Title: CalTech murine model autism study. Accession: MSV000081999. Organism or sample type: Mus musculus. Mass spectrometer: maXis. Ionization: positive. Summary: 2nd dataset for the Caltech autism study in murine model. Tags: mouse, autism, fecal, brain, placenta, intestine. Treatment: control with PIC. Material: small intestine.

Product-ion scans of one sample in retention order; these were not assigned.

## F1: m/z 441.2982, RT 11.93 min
major, > 15 % | 189.0121 441.3007
minor, ≤ 15 % | 155.0231 163.0158 184.0852 268.2574 315.1528 316.1555 361.1770 421.3706

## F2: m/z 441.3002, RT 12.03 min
major, > 15 % | 441.2990
minor, ≤ 15 % | 80.9478 171.0370 203.0181 209.1534 217.0576 343.0045 359.1901 439.3184 439.3999

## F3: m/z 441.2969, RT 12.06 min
major, > 15 % | 441.3003
minor, ≤ 15 % | 161.0082 164.9957 184.0738 228.1333 266.9522 278.1789 315.1466 352.6544 432.3066

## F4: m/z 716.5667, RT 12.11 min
major, > 15 % | 184.0730 252.2693 264.2687 282.2816 536.5070 577.5210 578.5199 698.5551
minor, ≤ 15 % | 518.4954 699.5617

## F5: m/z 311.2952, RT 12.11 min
major, > 15 % | 97.0650 97.1011 109.1012 153.1289 203.1077 219.0317 247.2400 265.2493 309.1290 309.2407

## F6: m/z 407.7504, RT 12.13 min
major, > 15 % | 86.0968 102.0906 124.9997 181.0288 184.0721 193.0022 201.0024 203.0293 337.1686 339.1759

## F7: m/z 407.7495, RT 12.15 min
major, > 15 % | 86.0940 124.9991 163.0151 184.0744 189.0079 195.0008 195.0637 225.0205 337.1678 339.1587

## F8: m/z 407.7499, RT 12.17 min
major, > 15 % | 86.0974 124.9993 174.9879 184.0755 189.0058 199.0318 337.1675 341.1597 357.1974 407.7454

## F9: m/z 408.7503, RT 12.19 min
major, > 15 % | 86.0965 128.9847 131.0003 163.0150 169.0035 184.0767 203.0206 225.0426 337.1625 338.1667

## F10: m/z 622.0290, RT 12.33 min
major, > 15 % | 619.3701 622.0287
minor, ≤ 15 % | 289.9438 332.9420 413.9719 475.9911 477.9891 540.0061 573.3559 620.3591

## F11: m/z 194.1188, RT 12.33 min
major, > 15 % | 135.0422 194.1188
minor, ≤ 15 % | 97.0732 117.0364 137.9613

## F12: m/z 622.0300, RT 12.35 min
major, > 15 % | 619.3641 622.0311
minor, ≤ 15 % | 217.1622 245.9331 247.9327 289.9477 455.9883 540.0031 620.3745 620.5027

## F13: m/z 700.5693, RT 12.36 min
major, > 15 % | 184.0737 252.2697 264.2695 265.2719 282.2794 520.5057 682.5614 698.9543
minor, ≤ 15 % | 521.5043 683.5661

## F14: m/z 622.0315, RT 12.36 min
major, > 15 % | 619.3574 622.0306
minor, ≤ 15 % | 247.9275 250.9222 291.2296 351.9573 477.9916 509.4718 539.9969 620.3626

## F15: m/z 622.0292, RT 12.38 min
major, > 15 % | 619.3674 622.0281
minor, ≤ 15 % | 156.8353 336.9526 351.9584 455.9947 475.9416 573.3562 619.4575 620.3689

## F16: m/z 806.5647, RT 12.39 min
major, > 15 % | 184.0734 806.5650
minor, ≤ 15 % | 146.9832 185.0789 623.4993 804.5511

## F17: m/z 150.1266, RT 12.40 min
major, > 15 % | 150.1304
minor, ≤ 15 % | 91.0541 110.0752 117.9773 135.1087

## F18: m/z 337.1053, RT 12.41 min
major, > 15 % | 335.2331 337.1066
minor, ≤ 15 % | 111.0778 181.1621 184.1448 185.1589 221.0814 254.1420 277.1913 291.2526

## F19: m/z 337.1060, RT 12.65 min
major, > 15 % | 267.0197 319.2677 337.1055
minor, ≤ 15 % | 114.9787 144.9942 181.0056 185.0185 240.0657 245.9383 275.1475

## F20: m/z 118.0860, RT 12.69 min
major, > 15 % | 118.0878
minor, ≤ 15 % | 75.9368 76.9279 94.9448 111.9590

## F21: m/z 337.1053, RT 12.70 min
major, > 15 % | 109.0901 148.0897 163.0232 176.9732 181.0560 186.0761 224.2078 319.0555 329.9688 335.2220

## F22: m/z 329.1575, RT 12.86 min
major, > 15 % | 231.1752 235.8932 263.8870 264.8888 281.9019 286.9062 307.1152 329.1578
minor, ≤ 15 % | 235.8684 258.8776

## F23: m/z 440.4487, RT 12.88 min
major, > 15 % | 244.2626 440.4475
minor, ≤ 15 % | 217.9271 226.2575 227.2588 241.2142 245.2630 272.2989 358.2021 423.8232

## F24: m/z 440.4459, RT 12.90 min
major, > 15 % | 226.2554 244.2652 245.2689 440.4489
minor, ≤ 15 % | 112.9992 181.0195 184.0716 195.0652 241.2143 357.1873

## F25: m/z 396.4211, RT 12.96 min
major, > 15 % | 396.4215
minor, ≤ 15 % | 108.0451 114.0128 137.1356 163.0293 184.0764 367.2012 378.2669 382.7483 390.8284

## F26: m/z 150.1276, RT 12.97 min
major, > 15 % | 150.1259
minor, ≤ 15 % | 91.0536 121.9573 123.9705 134.0979

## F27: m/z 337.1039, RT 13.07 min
major, > 15 % | 335.2213 337.1019
minor, ≤ 15 % | 136.0068 149.1292 228.8760 230.0823 234.1543 280.2656 335.0948 335.2585

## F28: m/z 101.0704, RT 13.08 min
major, > 15 % | 98.0076 101.0715
minor, ≤ 15 % | 88.8885 89.0012 89.0504

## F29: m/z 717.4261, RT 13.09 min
major, > 15 % | 497.2814 498.2826 717.4234
minor, ≤ 15 % | 87.0442 151.1103 184.0762 193.1571 441.2209 499.2846 578.5134

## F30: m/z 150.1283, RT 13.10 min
major, > 15 % | 150.1259
minor, ≤ 15 % | 80.9472 110.0713 122.0979 123.0976 126.9756 128.9237 133.0785

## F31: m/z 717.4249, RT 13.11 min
major, > 15 % | 497.2789 498.2813 717.4290
minor, ≤ 15 % | 151.1154 184.0741 193.1577 441.2177 661.3629

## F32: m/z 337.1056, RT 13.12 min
major, > 15 % | 337.1041
minor, ≤ 15 % | 97.0602 158.9886 219.1771 225.0387 249.8754 252.1392 296.1563 300.1792 335.2237

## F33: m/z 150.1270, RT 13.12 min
major, > 15 % | 82.9442 150.1274
minor, ≤ 15 % | 138.9535

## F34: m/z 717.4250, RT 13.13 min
major, > 15 % | 497.2790 498.2835 717.4277
minor, ≤ 15 % | 87.0430 151.1132 184.0735 441.2206 476.2916 575.5164 576.4973

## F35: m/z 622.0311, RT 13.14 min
major, > 15 % | 619.3671 620.3687 622.0296
minor, ≤ 15 % | 81.0298 117.0901 245.9366 413.9756 455.9950 539.9942 619.5257

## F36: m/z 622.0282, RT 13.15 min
major, > 15 % | 619.3688 620.3686 622.0301
minor, ≤ 15 % | 413.9908 447.2052 455.9891 540.0059 608.6111 619.4537 619.5291

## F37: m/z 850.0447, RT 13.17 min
major, > 15 % | 675.9833 808.0027 850.0433
minor, ≤ 15 % | 142.9371 145.0881 184.0726 355.0659 695.9829 782.5520 809.0026

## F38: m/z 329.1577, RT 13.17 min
major, > 15 % | 230.8905 263.8928 281.9034 329.1575
minor, ≤ 15 % | 174.9911 222.8664 245.8766 262.8910 304.9131 327.1778

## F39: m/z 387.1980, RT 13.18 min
major, > 15 % | 341.1924 385.2594 385.2918 387.1996
minor, ≤ 15 % | 101.0690 147.0087 153.1600 301.0638 332.8564 342.1992

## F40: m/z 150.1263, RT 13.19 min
major, > 15 % | 150.1260
minor, ≤ 15 % | 91.0560 118.9447 123.0585 135.1051

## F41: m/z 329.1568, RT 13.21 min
major, > 15 % | 263.8893 281.8964 329.1564
minor, ≤ 15 % | 90.0542 90.9789 98.9859 134.9799 280.9114 282.2986 283.1476

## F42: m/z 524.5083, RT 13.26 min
major, > 15 % | 250.2550 264.2681 268.2630 506.4913 507.4996 522.5915
minor, ≤ 15 % | 238.2591 251.2554 265.2750 488.4825

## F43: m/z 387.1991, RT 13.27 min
major, > 15 % | 385.2546 385.2950 387.2005
minor, ≤ 15 % | 95.0854 115.9653 216.9277 341.1975 342.1655 384.2836 385.1621

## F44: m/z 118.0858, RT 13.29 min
major, > 15 % | 118.0858
minor, ≤ 15 % | 102.9584

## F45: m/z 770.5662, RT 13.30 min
major, > 15 % | 184.0731 626.5250 627.5291 629.5513 630.5502 727.4644 770.5683
minor, ≤ 15 % | 164.0095 339.2896 767.5616

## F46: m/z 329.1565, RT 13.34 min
major, > 15 % | 118.9870 235.8929 263.8824 281.9045 286.9051 329.1577
minor, ≤ 15 % | 249.8654 262.8978 263.0850 303.9420

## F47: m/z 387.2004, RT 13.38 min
major, > 15 % | 341.1927 385.2711 385.3047 387.1977
minor, ≤ 15 % | 135.1199 157.9511 167.1400 216.9282 357.8246 363.9674

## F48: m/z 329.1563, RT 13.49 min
major, > 15 % | 244.8810 263.8925 281.9005 329.1584
minor, ≤ 15 % | 98.0714 158.9604 235.8941 255.9170 257.8877 327.1969

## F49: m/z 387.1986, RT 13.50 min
major, > 15 % | 385.2615 387.1998
minor, ≤ 15 % | 80.9525 175.0368 189.0073 229.0923 316.2148 339.3686 341.1957 344.9768

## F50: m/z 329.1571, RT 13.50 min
major, > 15 % | 157.1014 212.8755 263.8861 281.8951 286.9123 327.3787 329.1589
minor, ≤ 15 % | 245.8796 248.8945 266.9033

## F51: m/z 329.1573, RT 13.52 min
major, > 15 % | 263.8872 329.1584
minor, ≤ 15 % | 90.9738 158.9645 193.1022 236.8930 244.8971 253.7974 281.9037 327.1382

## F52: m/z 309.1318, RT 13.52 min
major, > 15 % | 82.9450 309.1309
minor, ≤ 15 % | 109.0996 135.0475 240.9188 251.2273 266.9664 275.2766 291.2613 302.6758

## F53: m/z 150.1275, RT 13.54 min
major, > 15 % | 150.1243
minor, ≤ 15 % | 82.9405 83.0599 111.0234 121.0847 121.9670 135.0599

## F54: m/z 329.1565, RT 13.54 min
major, > 15 % | 261.8909 281.8995 283.9031 286.9026 329.1527
minor, ≤ 15 % | 80.9477 192.0093 258.8737 263.8869 264.8884

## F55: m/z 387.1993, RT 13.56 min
major, > 15 % | 385.2544 387.1974
minor, ≤ 15 % | 80.9482 109.0255 216.0506 216.9305 254.2213 262.9245 341.1910 363.8194

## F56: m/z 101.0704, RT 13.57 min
major, > 15 % | 98.0075 101.0722
minor, ≤ 15 % | 84.0886

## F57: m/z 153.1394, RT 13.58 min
major, > 15 % | 153.1396
minor, ≤ 15 % | 125.9624 135.0687 136.9304

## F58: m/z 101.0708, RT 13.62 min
major, > 15 % | 101.0706

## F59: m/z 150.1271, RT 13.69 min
major, > 15 % | 150.1288
minor, ≤ 15 % | 82.9473

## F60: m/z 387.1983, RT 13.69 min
major, > 15 % | 385.2573 387.2006
minor, ≤ 15 % | 158.0123 277.1363 283.1398 301.1572 326.2289 341.1918 384.7068 385.2038
